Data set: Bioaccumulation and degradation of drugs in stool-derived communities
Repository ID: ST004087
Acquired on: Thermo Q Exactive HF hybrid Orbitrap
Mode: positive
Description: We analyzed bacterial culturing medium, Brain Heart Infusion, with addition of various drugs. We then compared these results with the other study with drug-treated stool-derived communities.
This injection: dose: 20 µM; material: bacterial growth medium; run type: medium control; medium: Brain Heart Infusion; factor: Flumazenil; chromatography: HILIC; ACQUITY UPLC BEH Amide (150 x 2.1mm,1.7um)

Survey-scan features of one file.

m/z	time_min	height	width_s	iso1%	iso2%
519.2930	2.86	1.4e6	2	-	-
211.1077	2.86	1.3e6	2	-	-
502.2986	2.86	1.3e6	2	-	-
450.2567	2.86	1.3e6	3	-	-
428.2144	2.86	1.2e6	3	-	-
351.2028	2.86	1.2e6	3	-	-
679.6845	2.86	1.0e6	2	89	-
288.2278	2.86	8.9e5	2	-	-
287.1171	2.86	8.7e5	2	-	-
164.1288	2.86	6.7e5	2	-	-
157.1337	2.86	6.6e5	2	-	-
507.2688	2.86	6.5e5	2	82	-
251.6528	2.86	6.3e5	2	-	-
385.2195	2.86	5.6e5	2	-	-
268.1655	2.86	5.0e5	4	-	-
757.3743	2.86	4.8e5	2	-	-
172.1206	2.86	4.1e5	4	-	-
114.0664	2.86	3.1e5	3	-	-
252.1078	2.87	4.2e6	3	10	-
234.0973	2.87	2.3e6	3	-	-
442.7478	2.87	2.2e6	3	51	-
428.2618	2.87	2.2e6	2	22	-
443.2183	2.87	2.0e6	2	41	-
348.0705	2.87	1.7e6	2	-	-
365.1054	2.87	1.4e6	2	-	-
358.1718	2.87	1.0e6	2	-	-
409.2201	2.87	9.5e5	4	-	-
485.2350	2.87	7.1e5	3	-	-
409.2444	2.87	7.0e5	3	-	-
596.3764	2.87	6.8e5	3	-	-
303.1741	2.87	6.0e5	2	-	-
488.2833	2.87	5.3e5	3	-	-
432.2817	2.87	5.0e5	4	-	-
402.1983	2.87	3.9e5	5	-	-
405.1982	2.87	3.4e6	2	14	13
375.2354	2.87	3.1e6	4	15	-
443.7427	2.87	3.1e6	3	55	-
416.2140	2.87	2.7e6	2	-	-
600.2989	2.87	2.5e6	2	28	-
418.2661	2.87	1.6e6	3	25	-
724.3155	2.87	1.3e6	2	-	-
398.2037	2.87	1.3e6	2	-	-
559.2722	2.87	1.1e6	2	-	-
444.2816	2.87	1.0e6	6	-	-
267.1011	2.87	1.0e6	2	-	-
198.0874	2.87	9.1e5	4	-	-
300.1666	2.87	9.0e5	2	-	-
214.6344	2.87	8.0e5	2	-	-
174.1601	2.87	7.9e5	3	-	-
403.1826	2.87	7.6e5	3	-	-
325.1132	2.87	6.7e5	2	-	-
318.1296	2.87	6.4e5	3	-	-
352.7268	2.87	5.2e5	2	-	-
323.1448	2.87	5.0e5	4	-	-
373.1835	2.87	4.9e5	2	-	-
103.1232	2.87	4.8e5	2	-	-
414.2712	2.88	3.5e6	3	18	-
375.2238	2.88	3.5e6	7	17	-
373.2447	2.88	3.1e6	3	-	-
661.3313	2.88	2.5e6	3	118	-
294.1673	2.88	2.1e6	2	-	-
187.1260	2.88	2.0e6	2	-	-
435.2084	2.88	1.1e6	2	-	-
384.1879	2.88	1.1e6	6	-	-
381.2133	2.88	8.7e5	4	-	-
147.5873	2.88	7.6e5	2	-	-
626.3868	2.88	7.1e5	2	-	-
465.2013	2.88	7.0e5	2	-	-
414.2105	2.88	5.5e5	2	-	-
421.1924	2.88	5.1e5	3	-	-
422.7354	2.88	3.5e5	2	-	-
369.2498	2.89	4.0e6	2	18	-
357.2497	2.89	3.9e6	2	15	-
179.1284	2.89	3.7e6	2	18	-
549.3035	2.89	3.5e6	2	34	-
185.1285	2.89	3.0e6	3	19	-
360.6875	2.89	2.6e6	3	40	-
170.0924	2.89	2.4e6	2	-	-
402.2463	2.89	2.1e6	4	21	-
400.2553	2.89	1.8e6	2	-	-
416.2617	2.89	1.3e6	6	-	-
111.5591	2.89	1.2e6	2	-	-
546.2402	2.89	1.2e6	4	-	-
383.2038	2.89	1.1e6	5	-	-
425.7246	2.89	1.0e6	3	51	-
589.2828	2.89	1.0e6	2	-	-
617.6511	2.89	9.8e5	3	112	-
111.5615	2.89	8.5e5	2	-	-
521.2774	2.89	8.0e5	2	49	-
250.1656	2.89	7.1e5	2	-	-
612.3721	2.89	6.0e5	2	-	-
325.0429	2.89	6.0e5	2	-	-
349.1905	2.89	5.6e5	2	-	-
68.5461	2.89	5.3e5	2	-	-
460.2756	2.89	5.2e5	4	-	-
499.2986	2.89	4.2e5	5	-	-
278.6763	2.89	4.0e5	2	-	-
68.5473	2.89	3.9e5	2	-	-
474.2918	2.89	3.9e5	5	-	-
486.2921	2.89	3.8e5	3	-	-
515.3186	2.89	3.7e5	2	-	-
679.3527	2.89	4.1e6	2	43	-
422.2505	2.89	1.9e6	3	26	-
348.1404	2.89	1.9e6	2	-	-
180.0867	2.89	1.8e6	3	-	-
345.1770	2.89	1.7e6	3	-	-
388.2556	2.89	1.6e6	6	-	-
462.2198	2.89	1.0e6	2	-	-
764.3648	2.89	8.2e5	2	-	-
61.5446	2.89	6.3e5	3	-	-
386.2038	2.89	6.1e5	4	-	-
229.1548	2.89	5.9e5	2	-	-
474.2674	2.89	5.9e5	5	-	-
224.6231	2.89	5.2e5	2	-	-
224.1395	2.89	4.7e5	3	-	-
61.5457	2.89	4.6e5	2	-	-
548.2933	2.89	4.5e5	2	-	-
476.1611	2.89	4.2e5	2	-	-
297.1924	2.89	4.2e5	2	-	-
448.2771	2.89	3.6e5	4	-	-
247.1783	2.89	3.6e5	3	-	-
469.2408	2.89	3.4e5	3	-	-
338.1824	2.90	4.6e6	2	18	-
331.2089	2.90	4.2e6	2	14	-
189.1346	2.90	3.9e6	2	-	-
205.0819	2.90	3.7e6	4	11	-
163.0714	2.90	3.5e6	2	-	-
374.2396	2.90	2.2e6	5	-	-
382.6862	2.90	2.2e6	2	44	-
312.1668	2.90	1.6e6	2	-	-
275.1553	2.90	1.5e6	2	26	-
504.2492	2.90	1.1e6	2	-	-
188.1394	2.90	1.0e6	2	-	-
413.7630	2.90	1.0e6	2	-	-
802.4463	2.90	1.0e6	2	-	-
412.2189	2.90	8.9e5	2	-	-
225.1235	2.90	8.0e5	2	-	-
547.2915	2.90	6.6e5	2	-	-
257.1609	2.90	6.2e5	3	-	-
275.1352	2.90	5.7e5	3	-	-
370.1725	2.90	5.2e5	2	-	-
363.2008	2.90	5.2e5	2	-	-
318.6769	2.90	4.5e5	3	-	-
223.0747	2.90	4.2e5	3	-	-
365.1827	2.90	3.6e5	3	-	-
373.1719	2.91	3.4e6	2	14	-
631.2759	2.91	2.1e6	2	30	-
490.2148	2.91	1.5e6	3	-	-
545.2560	2.91	9.7e5	2	-	-
368.6978	2.91	9.4e5	2	-	-
489.2770	2.91	9.3e5	2	-	-
485.7720	2.91	9.2e5	2	53	-
522.2664	2.91	8.8e5	3	-	-
455.2254	2.91	8.0e5	5	39	-
306.1296	2.91	7.3e5	4	-	-
406.1822	2.91	7.2e5	2	-	-
523.2247	2.91	6.6e5	2	-	-
240.0972	2.91	6.1e5	2	-	-
621.8184	2.91	5.7e5	2	-	-
306.6894	2.91	5.2e5	2	-	-
346.2089	2.91	5.0e5	3	-	-
700.3258	2.91	4.9e5	3	-	-
263.6346	2.91	4.8e5	2	-	-
597.3069	2.91	4.5e5	3	-	-
339.1403	2.91	4.3e5	6	-	-
544.3210	2.91	4.2e5	2	-	-
725.3590	2.91	4.0e5	2	-	-
524.2840	2.91	3.9e5	2	-	-
444.2091	2.91	3.2e5	2	-	-
377.1668	2.91	3.1e5	4	-	-
328.1063	2.91	4.1e6	2	12	-
259.1401	2.91	3.9e6	3	9	-
646.6620	2.91	3.7e6	2	86	-
282.1185	2.91	3.6e6	2	12	-
204.0980	2.91	2.9e6	2	-	-
133.5843	2.91	2.4e6	2	-	-
74.0241	2.91	2.1e6	2	-	-
403.2303	2.91	1.8e6	4	-	-
405.7111	2.91	1.5e6	2	43	-
561.2517	2.91	1.4e6	2	25	-
408.2094	2.91	1.1e6	2	-	-
432.2446	2.91	9.2e5	5	-	-
264.1079	2.91	7.5e5	2	-	-
411.1615	2.91	7.4e5	2	-	-
389.2157	2.91	7.0e5	2	-	-
191.0663	2.91	6.8e5	2	-	-
489.2305	2.91	6.7e5	4	-	-
317.1455	2.91	6.2e5	2	-	-
470.2495	2.91	6.2e5	2	-	-
302.1349	2.91	6.0e5	2	-	-
590.2977	2.91	5.9e5	2	75	-
318.2026	2.91	5.4e5	4	-	-
728.6956	2.91	4.8e5	2	84	-
388.1824	2.91	4.8e5	2	-	-
350.1559	2.91	4.8e5	2	-	-
886.4153	2.91	4.7e5	2	-	-
171.1128	2.91	4.7e5	2	-	-
342.1774	2.91	4.0e5	3	-	-
228.0980	2.91	4.0e5	2	-	-
324.1668	2.91	3.7e5	4	-	-
304.6519	2.91	3.6e5	3	-	-
359.1562	2.91	3.3e5	4	-	-
157.1085	2.92	4.4e6	2	13	-
253.1296	2.92	4.1e6	3	13	-
305.1456	2.92	3.7e6	2	-	-
192.0867	2.92	3.1e6	2	-	-
324.0593	2.92	2.7e6	2	-	-
262.1036	2.92	2.5e6	2	-	-
161.1285	2.92	2.3e6	2	-	-
220.0817	2.92	1.5e6	2	-	-
274.1034	2.92	1.5e6	2	-	-
238.0922	2.92	1.2e6	2	-	-
112.0508	2.92	9.2e5	2	-	-
556.2990	2.92	8.8e5	2	42	-
253.0854	2.92	8.3e5	2	-	-
222.0973	2.92	7.9e5	2	-	-
264.1191	2.92	7.2e5	2	-	-
190.1075	2.92	6.6e5	2	-	-
378.1508	2.92	6.5e5	2	-	-
249.1452	2.92	6.4e5	4	-	-
389.1667	2.92	6.1e5	3	-	-
283.1528	2.92	5.9e5	2	-	-
546.2888	2.92	5.8e5	2	-	-
347.1563	2.92	5.6e5	3	-	-
178.0710	2.92	5.2e5	2	-	-
392.1662	2.92	4.8e5	2	-	-
125.0712	2.92	4.4e5	3	-	-
449.1880	2.92	4.0e5	4	-	-
633.3460	2.92	3.5e5	2	-	-
126.0551	2.92	3.5e5	5	-	-
762.4146	2.92	3.3e5	2	-	-
143.1054	2.93	3.7e6	2	-	-
303.2028	2.93	3.3e6	3	15	-
136.5896	2.93	2.8e6	2	-	-
285.2035	2.93	2.7e6	2	-	-
250.0923	2.93	2.3e6	2	-	-
646.3235	2.93	1.7e6	3	-	-
231.0977	2.93	1.5e6	3	-	-
259.0926	2.93	1.4e6	2	-	-
313.1747	2.93	1.2e6	2	-	-
309.1294	2.93	1.2e6	2	-	-
381.7110	2.93	1.1e6	2	-	-
292.1029	2.93	1.1e6	2	-	-
435.1726	2.93	7.0e5	2	-	-
187.0714	2.93	6.1e5	4	-	-
353.1559	2.93	4.7e5	2	-	-
197.0922	2.93	4.7e5	2	-	-
323.6652	2.93	4.6e5	2	-	-
143.6077	2.93	4.4e5	4	-	-
176.0918	2.93	3.9e5	2	-	-
172.1082	2.93	3.8e5	2	-	-
666.6627	2.93	3.4e5	3	155	-
317.6818	2.93	3.4e5	2	-	-
476.1993	2.93	3.7e6	2	21	-
234.1085	2.93	3.5e6	4	11	-
361.2198	2.93	1.4e6	2	-	-
361.2081	2.93	1.2e6	2	-	-
404.2506	2.93	8.2e5	5	-	-
440.2387	2.93	7.7e5	2	-	-
436.2403	2.93	7.7e5	2	-	-
334.1798	2.93	6.6e5	2	-	-
400.7188	2.93	6.6e5	2	-	-
265.1947	2.93	6.0e5	4	-	-
476.2716	2.93	5.7e5	5	-	-
395.2039	2.93	5.0e5	3	-	-
445.2771	2.93	4.3e5	2	-	-
280.0962	2.93	4.1e5	3	-	-
272.1718	2.94	4.3e6	4	-	-
446.2609	2.94	3.1e6	2	21	-
261.1196	2.94	1.5e6	2	-	-
589.3098	2.94	1.1e6	3	67	-
221.0769	2.94	9.5e5	2	-	-
408.2345	2.94	9.3e5	6	-	-
388.2309	2.94	6.4e5	5	-	-
290.2074	2.94	6.2e5	4	-	-
152.0567	2.94	5.5e5	2	-	-
533.2935	2.94	5.2e5	2	-	-
542.2571	2.94	3.2e5	2	-	-
157.0744	2.95	3.4e6	2	-	-
364.0654	2.95	2.5e6	2	-	-
257.1973	2.95	1.7e6	2	-	-
695.6732	2.95	1.4e6	2	67	-
260.1718	2.95	1.2e6	2	-	-
315.2028	2.95	1.1e6	3	-	-
175.7702	2.95	1.1e6	2	-	-
174.4712	2.95	1.0e6	2	-	-
93.0451	2.95	9.7e5	2	-	-
95.0608	2.95	9.5e5	2	-	-
427.2305	2.95	8.9e5	3	-	-
251.1918	2.95	8.8e5	3	-	-
83.0608	2.95	7.4e5	2	-	-
414.2461	2.95	7.3e5	3	-	-
331.0023	2.95	4.7e5	8	-	-
111.0556	2.95	3.3e5	6	-	-
158.0925	2.95	3.4e6	2	-	-
336.1404	2.95	1.7e6	2	-	-
400.2306	2.95	1.4e6	2	-	-
675.2835	2.95	1.3e6	2	-	-
675.3304	2.95	1.3e6	3	36	-
181.1565	2.95	1.1e6	2	-	-
315.7130	2.95	1.0e6	3	-	-
265.2387	2.95	7.3e5	4	-	-
575.3073	2.95	6.8e5	2	-	-
275.1790	2.95	6.2e5	3	-	-
440.2136	2.95	5.9e5	3	-	-
457.2771	2.96	2.5e6	3	30	-
263.0874	2.96	2.0e6	3	-	-
174.1350	2.96	1.3e6	2	-	-
582.3016	2.96	1.2e6	3	80	-
322.7082	2.96	1.2e6	3	-	-
112.0872	2.96	7.9e5	3	-	-
517.2732	2.96	7.1e5	3	-	-
241.1297	2.96	6.6e5	2	-	-
114.1028	2.96	5.8e5	2	-	-
438.7365	2.96	4.4e5	4	-	-
460.2517	2.96	4.1e5	6	-	-
138.1365	2.97	2.9e6	2	-	-
490.2145	2.97	2.7e6	3	-	-
293.2182	2.97	2.1e6	2	-	-
577.2464	2.97	1.7e6	3	-	-
360.2242	2.97	1.6e6	4	-	-
114.0915	2.97	1.4e6	26	-	-
101.1076	2.97	1.1e6	2	-	-
102.0916	2.97	9.6e5	2	-	-
439.2372	2.97	8.9e5	2	-	-
113.0711	2.97	7.4e5	2	-	-
191.0662	2.97	7.1e5	2	-	-
609.2988	2.97	6.1e5	3	-	-
431.2611	2.97	5.2e5	5	-	-
261.6611	2.97	4.1e5	3	-	-
114.0664	2.97	3.9e5	3	-	-
459.2676	2.97	3.8e5	4	-	-
98.0604	2.97	3.2e5	6	-	-
430.2411	2.97	3.4e6	2	-	-
396.2368	2.97	2.7e6	3	57	-
372.2241	2.97	2.6e6	3	-	-
317.1932	2.97	1.7e6	3	-	-
70.0657	2.97	1.6e6	3	-	-
131.0835	2.97	1.2e6	2	-	-
669.3511	2.97	8.4e5	2	83	-
220.0927	2.97	7.0e5	2	-	-
112.0759	2.97	6.9e5	2	-	-
258.1869	2.97	6.4e5	4	-	-
213.1347	2.97	6.1e5	3	-	-
146.1289	2.97	6.0e5	2	-	-
108.0559	2.97	5.7e5	3	-	-
154.1568	2.97	5.4e5	2	-	-
329.1934	2.97	5.4e5	4	-	-
734.8714	2.97	5.0e5	3	95	-
301.1869	2.97	4.9e5	2	-	-
207.6267	2.97	4.7e5	4	-	-
652.3294	2.97	4.1e5	3	-	-
215.0877	2.97	3.1e5	4	-	-
289.1871	2.98	3.2e6	2	-	-
213.0983	2.98	2.9e6	4	-	-
313.1871	2.98	1.4e6	2	38	-
99.0920	2.98	5.7e5	2	-	-
247.6580	2.99	3.1e6	3	-	-
494.3088	2.99	2.4e6	3	22	-
257.1245	2.99	2.2e6	4	-	-
391.2011	2.99	1.6e6	2	-	-
657.3283	2.99	1.5e6	2	-	-
231.6226	2.99	1.4e6	2	-	-
558.3246	2.99	1.1e6	2	-	-
257.1791	2.99	1.0e6	3	-	-
493.1779	2.99	9.5e5	2	-	-
533.2748	2.99	8.8e5	2	-	-
390.2346	2.99	7.5e5	2	-	-
402.2343	2.99	7.2e5	2	-	-
298.1821	2.99	4.8e5	2	-	-
239.6478	2.99	4.7e5	4	-	-
475.2881	2.99	4.5e5	7	-	-
120.6073	2.99	3.9e5	3	-	-
428.2157	2.99	3.4e5	4	-	-
71.3126	2.99	3.1e5	2	-	-
321.1405	2.99	3.4e6	2	-	-
257.2336	2.99	2.1e6	3	-	-
391.1459	2.99	2.0e6	2	-	-
285.1195	2.99	1.7e6	3	-	-
347.2043	2.99	1.2e6	3	-	-
260.0531	2.99	1.1e6	2	-	-
447.2564	2.99	9.1e5	4	-	-
129.1206	2.99	6.0e5	3	-	-
549.2465	2.99	5.0e5	2	50	-
219.1471	2.99	4.1e5	2	-	-
389.2143	2.99	3.6e5	2	-	-
319.1977	3.00	2.4e6	2	18	-
219.1340	3.00	1.5e6	2	-	-
416.2981	3.00	1.3e6	4	25	-
221.0769	3.00	1.3e6	2	-	-
578.7962	3.00	1.3e6	2	43	-
522.7644	3.00	1.3e6	2	72	-
314.1463	3.00	1.2e6	4	-	-
416.2254	3.00	1.2e6	2	-	-
534.2523	3.00	8.6e5	2	-	-
695.3412	3.00	8.5e5	2	85	-
249.0718	3.00	7.5e5	3	-	-
406.1572	3.00	7.0e5	2	-	-
225.6449	3.00	6.9e5	2	-	-
64.0327	3.00	6.3e5	2	-	-
